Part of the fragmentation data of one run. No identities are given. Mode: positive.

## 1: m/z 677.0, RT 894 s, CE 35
#Ion m/z  INTENSITY
658.6  999
663.8  274
251.0  221
635.8  186
582.0  147
622.1  129
339.6  123
595.1  122
597.8  102
641.0  102
587.7  70
368.1  66

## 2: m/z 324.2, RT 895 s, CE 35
#Ion m/z  INTENSITY
268.1  999
212.1  32

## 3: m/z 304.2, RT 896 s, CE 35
#Ion m/z  INTENSITY
286.9  999
286.1  539
234.4  120
263.1  75
261.1  73
280.9  64
101.8  56
268.3  56
148.7  51
199.1  50
304.5  46
258.9  40
110.2  39
248.1  33
145.8  32
111.2  30
217.4  26
228.1  20

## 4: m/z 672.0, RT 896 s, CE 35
#Ion m/z  INTENSITY
591.8  999
649.8  670
522.9  642
513.1  638
454.7  556
635.9  538
638.8  513
608.4  489
473.2  427
592.8  420
653.8  391
322.4  319
502.8  163
567.2  163
630.7  163
645.0  163
613.8  149
325.3  148

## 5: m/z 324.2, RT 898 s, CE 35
#Ion m/z  INTENSITY
268.1  999
212.0  33
279.0  14

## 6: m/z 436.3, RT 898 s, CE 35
#Ion m/z  INTENSITY
391.0  999
418.6  43
395.1  37
148.9  33
278.9  27
260.6  26
343.8  26
257.2  15
391.6  11

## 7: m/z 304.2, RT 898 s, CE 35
#Ion m/z  INTENSITY
286.8  999
286.1  432
199.1  151
262.7  137
303.9  118
240.9  113
274.1  101
235.1  73
281.0  72
275.8  71
263.9  64
258.9  46
117.9  39
271.7  34
261.9  30
267.9  30
136.9  30
257.6  29

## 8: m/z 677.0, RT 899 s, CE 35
#Ion m/z  INTENSITY
659.2  999
352.2  850
353.6  732
632.7  590
425.2  570
569.0  410
438.8  257
630.8  252
633.8  176

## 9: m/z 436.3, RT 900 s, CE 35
#Ion m/z  INTENSITY
391.0  999
417.7  82
419.0  54
148.8  47
428.3  19
308.3  19
426.8  16
375.2  14
260.5  12
400.1  11
166.9  10

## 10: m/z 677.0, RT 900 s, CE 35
#Ion m/z  INTENSITY
479.2  999
633.0  879
658.7  781
640.6  624
635.5  537
323.6  406
631.1  338
355.9  318
393.4  313
324.6  305
415.2  272
310.3  239

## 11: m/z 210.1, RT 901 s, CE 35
#Ion m/z  INTENSITY
192.0  999
193.0  255
169.0  248
177.8  150
193.9  86
189.5  56
168.1  40
198.4  39
195.1  23
138.8  18
180.0  18
166.1  16
164.3  14
129.8  14
180.7  11
132.0  10
181.9  10

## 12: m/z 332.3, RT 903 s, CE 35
#Ion m/z  INTENSITY
313.8  999
291.1  387
315.2  235
214.1  200
290.2  185
256.1  166
285.8  159
125.1  156
305.6  150
314.4  146
286.8  137
137.0  128
258.2  122
179.3  118
253.0  107
292.0  97
174.8  92
200.0  85

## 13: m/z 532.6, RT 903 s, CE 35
#Ion m/z  INTENSITY
282.3  999
513.5  237
532.7  215
515.0  164
283.3  100
523.2  63
490.3  57
496.8  47
487.2  47
336.4  38
453.1  37
445.9  36
294.1  30
460.7  30
289.9  22

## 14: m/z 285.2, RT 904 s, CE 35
#Ion m/z  INTENSITY
243.1  999
197.1  766
123.0  752
267.1  752
147.0  420
225.0  367
155.0  334
169.0  272
189.1  249
213.1  205
257.1  157
267.9  157
239.2  140
223.0  137
229.3  122
172.9  116
159.3  114
201.1  108

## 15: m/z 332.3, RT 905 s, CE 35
#Ion m/z  INTENSITY
313.9  999
290.8  239
299.9  214
292.2  124
305.2  116
318.1  107
267.3  106
286.1  91
96.7  88
287.3  80
306.8  77
317.2  75
322.8  75
227.3  69
304.2  63
208.5  60
315.3  56
221.2  51

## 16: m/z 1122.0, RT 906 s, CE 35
#Ion m/z  INTENSITY
989.9  999
1121.9  810
890.1  604
878.0  443
991.0  264
777.9  197
878.8  155
790.0  132
891.1  104
779.0  54
666.9  51
970.0  47
634.0  44
433.9  44
971.2  38
442.8  35
455.2  33
765.8  32

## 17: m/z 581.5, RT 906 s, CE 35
#Ion m/z  INTENSITY
564.0  999
556.7  832
540.4  633
581.8  552
186.8  540
562.9  472
337.1  350
439.7  331
198.2  267
471.5  249
553.4  211
205.1  160
423.0  127
519.7  127
355.0  116
525.9  115
544.6  93

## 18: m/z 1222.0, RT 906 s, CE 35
#Ion m/z  INTENSITY
1090.0  999
1222.0  722
990.0  427
877.9  193
977.9  183
1090.9  151
890.0  119
878.9  110
778.1  104
991.0  75
765.9  63
978.8  63
958.0  40
1109.9  35
768.1  31
1070.0  30
746.2  28
866.0  28

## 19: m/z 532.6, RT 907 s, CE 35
#Ion m/z  INTENSITY
282.4  999
532.6  464
515.1  234
283.4  115
434.7  100
491.1  78
294.3  77
477.0  58
500.5  54
225.2  40
513.8  40
513.0  30
295.3  22

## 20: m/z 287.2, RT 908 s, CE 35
#Ion m/z  INTENSITY
269.3  999
268.7  570
124.7  416
149.1  385
199.1  317
163.0  298
277.9  290
271.0  286
175.0  270
123.0  263
225.1  254
245.0  225
227.3  216
254.8  193
222.9  183
259.2  175
186.9  172
246.0  172

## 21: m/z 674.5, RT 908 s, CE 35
#Ion m/z  INTENSITY
657.2  999
582.1  382
645.8  380
656.0  335
650.6  325
621.5  260
628.2  252
494.3  234
651.5  215
441.1  147
517.3  101
630.9  84

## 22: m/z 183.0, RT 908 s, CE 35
#Ion m/z  INTENSITY
141.8  999
105.0  20
164.9  18
159.7  13

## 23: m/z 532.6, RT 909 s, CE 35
#Ion m/z  INTENSITY
282.4  999
532.8  251
515.3  130
487.5  123
280.4  119
283.3  100
514.3  99
463.9  89
505.1  65
294.2  56
399.7  43
308.2  33
397.4  24
489.6  21
403.4  16
309.0  16
459.7  12

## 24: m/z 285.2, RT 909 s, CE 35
#Ion m/z  INTENSITY
243.2  999
267.1  842
225.1  791
122.9  681
155.0  485
197.2  415
147.0  379
169.1  262
189.1  221
183.1  204
222.9  202
257.2  198
210.9  167
175.1  126
229.1  109
213.2  94
171.2  92
201.1  90

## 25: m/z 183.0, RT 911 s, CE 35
#Ion m/z  INTENSITY
141.8  999
104.9  22
164.9  18
159.8  12

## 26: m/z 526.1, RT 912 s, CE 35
#Ion m/z  INTENSITY
385.4  999
484.6  740
467.5  702
481.6  697
367.0  610
327.3  549
399.4  392
509.4  343
395.1  338
494.1  333
427.0  302
479.5  270
309.1  221
526.0  192
356.9  179
262.7  169
293.0  165
221.1  153

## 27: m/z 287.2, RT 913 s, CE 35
#Ion m/z  INTENSITY
269.2  999
224.9  251
199.1  173
213.1  161
177.1  112
163.0  109
123.1  104
270.9  94
243.2  94
191.1  91
173.3  88
227.2  84
278.8  84
246.0  82
223.2  80
229.1  78
125.0  71
159.1  68

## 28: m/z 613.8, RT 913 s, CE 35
#Ion m/z  INTENSITY
307.4  999
415.2  290
306.7  266
596.0  178
473.3  149
572.8  137
592.0  135
331.3  130
483.8  88
455.0  66
543.4  62
538.3  59
371.2  58
223.0  58
305.3  53
267.1  46
315.2  40
309.1  39

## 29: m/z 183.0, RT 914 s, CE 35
#Ion m/z  INTENSITY
141.9  999
104.9  29
164.9  21
159.7  14

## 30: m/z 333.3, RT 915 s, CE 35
#Ion m/z  INTENSITY
193.0  999
256.9  324
314.8  313
291.8  248
140.8  239
116.9  164
198.9  142
304.8  115
287.2  107
127.0  103
333.4  99
312.0  96
306.4  90
226.3  82
174.7  80
138.8  78
316.9  64
321.8  59

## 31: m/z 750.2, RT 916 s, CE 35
#Ion m/z  INTENSITY
378.2  999
703.5  861
649.7  611
738.4  474
735.8  438
732.4  351
739.6  258

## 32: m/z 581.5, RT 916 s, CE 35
#Ion m/z  INTENSITY
563.6  999
545.8  663
517.9  477
535.0  443
553.6  427
237.4  330
566.0  239
536.7  197
387.1  164
293.0  141
540.3  141
565.1  134
371.2  129
493.6  118

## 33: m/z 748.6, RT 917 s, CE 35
#Ion m/z  INTENSITY
721.7  999
748.5  240
680.5  201
689.9  193
730.0  180
731.0  139
592.4  99

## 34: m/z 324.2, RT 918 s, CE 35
#Ion m/z  INTENSITY
268.1  999
212.1  31

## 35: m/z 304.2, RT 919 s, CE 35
#Ion m/z  INTENSITY
286.9  999
286.0  365
262.8  209
292.2  67
260.2  66
170.1  49
271.8  47
163.1  35
189.1  32
281.8  30
139.0  28
228.2  25
280.8  24
123.9  23
262.0  22
215.2  22
147.1  22
185.0  21

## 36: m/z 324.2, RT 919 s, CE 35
#Ion m/z  INTENSITY
269.2  999
268.2  292
307.2  42
308.2  20
212.1  17
213.0  16

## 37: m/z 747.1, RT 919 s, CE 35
#Ion m/z  INTENSITY
746.8  999
586.7  598
547.7  597
587.6  481
701.6  358
716.9  293
415.5  260
268.2  184

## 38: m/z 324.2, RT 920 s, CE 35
#Ion m/z  INTENSITY
268.1  999
212.0  29
279.0  14

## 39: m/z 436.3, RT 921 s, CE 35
#Ion m/z  INTENSITY
391.1  999
390.4  75
260.6  45
418.8  37
417.6  24
149.0  20
373.6  18
399.4  14
251.0  13
282.5  12
212.0  12

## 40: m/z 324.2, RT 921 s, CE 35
#Ion m/z  INTENSITY
269.1  999
268.1  319
308.2  34
307.0  33
213.1  29
212.2  19
282.9  14
270.0  11

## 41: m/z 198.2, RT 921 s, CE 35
#Ion m/z  INTENSITY
82.8  999
96.9  966
106.9  638
94.9  579
68.9  543
121.0  503
80.9  475
111.0  425
114.0  380
92.8  359
128.1  323
99.9  320
180.1  294
85.9  248
125.0  231
66.9  194
156.1  194
104.9  170

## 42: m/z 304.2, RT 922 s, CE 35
#Ion m/z  INTENSITY
286.9  999
286.0  802
262.5  363
199.0  151
271.7  102
264.1  101
241.0  97
268.5  90
280.7  89
289.1  80
304.4  70
258.1  70
241.8  68
111.0  59
295.6  58
260.9  57
166.0  53
284.8  45

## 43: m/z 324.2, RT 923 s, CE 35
#Ion m/z  INTENSITY
268.1  999
212.0  31
279.0  11

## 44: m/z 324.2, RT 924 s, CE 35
#Ion m/z  INTENSITY
269.2  999
268.2  373
307.1  28
213.0  25
308.2  24
283.8  18

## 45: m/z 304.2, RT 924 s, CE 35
#Ion m/z  INTENSITY
286.9  999
286.1  633
262.9  324
171.9  120
199.1  120
264.2  72
289.8  67
257.9  62
244.1  59
106.7  58
162.8  58
260.8  56
266.2  52
165.8  45
272.2  41
162.2  38
111.0  35
250.1  32

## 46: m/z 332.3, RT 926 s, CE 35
#Ion m/z  INTENSITY
313.8  999
314.7  918
290.9  686
255.7  449
304.1  220
305.1  164
247.9  137
197.9  126
227.0  125
234.1  98
294.2  89
292.0  89
272.2  76
215.4  66
254.1  65
321.3  64
315.4  60
228.6  59

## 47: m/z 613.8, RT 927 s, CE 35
#Ion m/z  INTENSITY
307.3  999
409.4  390
613.6  289
220.7  240
265.2  208
467.3  197
572.8  171
306.2  167
577.2  157
454.6  148
308.4  134
305.3  117
192.3  115
237.3  107
568.0  107
586.7  98
317.3  96
333.4  94

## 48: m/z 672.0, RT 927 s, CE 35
#Ion m/z  INTENSITY
626.7  999
556.6  481
645.0  463
349.2  459
455.3  386
353.0  341
567.1  270
459.2  259
496.3  232
513.0  183
265.3  178
599.6  178
611.7  149
375.3  110
221.2  83

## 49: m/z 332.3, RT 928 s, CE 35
#Ion m/z  INTENSITY
313.8  999
302.3  157
290.6  133
256.1  123
315.1  121
309.2  113
255.0  93
163.9  73
297.1  73
294.3  68
260.2  66
212.8  66
173.9  62
220.0  62
97.0  60
286.0  59
269.0  57
305.6  53

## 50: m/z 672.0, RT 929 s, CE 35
#Ion m/z  INTENSITY
653.8  999
331.4  438
454.9  369
653.0  346
436.4  340
655.0  292
349.3  261
407.1  259
397.2  188
257.2  188
446.0  188
281.0  151

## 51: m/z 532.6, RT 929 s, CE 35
#Ion m/z  INTENSITY
282.4  999
515.1  272
392.5  87
532.6  86
247.6  47
403.3  41
253.4  37
303.3  32
268.4  32
416.5  31
470.0  20
276.1  20
434.8  18
522.5  16
487.1  15

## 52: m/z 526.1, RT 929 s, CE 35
#Ion m/z  INTENSITY
507.7  999
481.2  981
385.3  903
366.8  870
510.8  836
327.2  765
516.7  561
517.5  483
390.2  404
453.3  346
306.8  337
283.4  283
465.6  278
279.1  269
159.0  235
237.0  180
340.9  162
266.1  159

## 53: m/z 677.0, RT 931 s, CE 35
#Ion m/z  INTENSITY
635.6  999
224.2  726
640.6  702
366.6  588
595.9  579
659.1  519
443.2  497

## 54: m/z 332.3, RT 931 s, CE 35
#Ion m/z  INTENSITY
313.8  999
290.9  401
314.9  349
256.0  304
291.8  125
309.4  115
133.2  94
261.2  94
184.0  87
209.0  81
281.9  81
222.5  59
236.6  55
311.9  51
258.3  51
298.2  50
283.5  49
213.8  47

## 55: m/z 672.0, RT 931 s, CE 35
#Ion m/z  INTENSITY
648.2  999
607.2  858
625.7  764
531.2  570
567.3  434
635.7  427
340.9  344
270.9  343
671.6  310
257.9  308
615.6  301
639.8  293
473.2  288
455.2  287
415.4  279
392.3  273
648.9  132

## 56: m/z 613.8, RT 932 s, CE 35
#Ion m/z  INTENSITY
307.4  999
349.3  543
455.1  372
329.3  321
314.8  315
309.3  310
602.5  273
572.8  245
306.5  205
305.4  196
415.5  167
397.2  155
427.2  149
535.1  115
177.0  115
196.5  106
221.0  89
350.6  80

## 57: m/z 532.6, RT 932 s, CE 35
#Ion m/z  INTENSITY
282.4  999
532.9  160
392.7  141
514.6  119
283.3  90
309.2  88
491.6  64
478.5  46
485.9  42
376.3  41
295.5  41
280.5  39
487.3  38
268.3  38
420.9  36
167.2  31
515.5  27
378.6  25

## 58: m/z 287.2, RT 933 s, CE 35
#Ion m/z  INTENSITY
269.2  999
224.9  488
199.0  476
270.9  351
163.1  323
149.1  264
124.9  250
242.2  232
231.2  214
137.2  200
156.9  188
259.2  182
177.0  162
223.0  157
175.1  152
267.5  144
144.9  133
270.0  115

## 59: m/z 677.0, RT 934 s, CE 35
#Ion m/z  INTENSITY
658.4  999
659.1  410
668.0  398
227.2  339
633.0  334
297.3  216
630.7  192
310.6  156

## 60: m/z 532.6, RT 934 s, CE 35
#Ion m/z  INTENSITY
282.3  999
514.6  400
283.4  223
280.2  147
307.8  140
309.5  124
497.5  93
512.6  80
495.8  75
532.7  56
459.2  40

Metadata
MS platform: LTQ-FT (Thermo Fisher Scientific)
Run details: blank injection
Project: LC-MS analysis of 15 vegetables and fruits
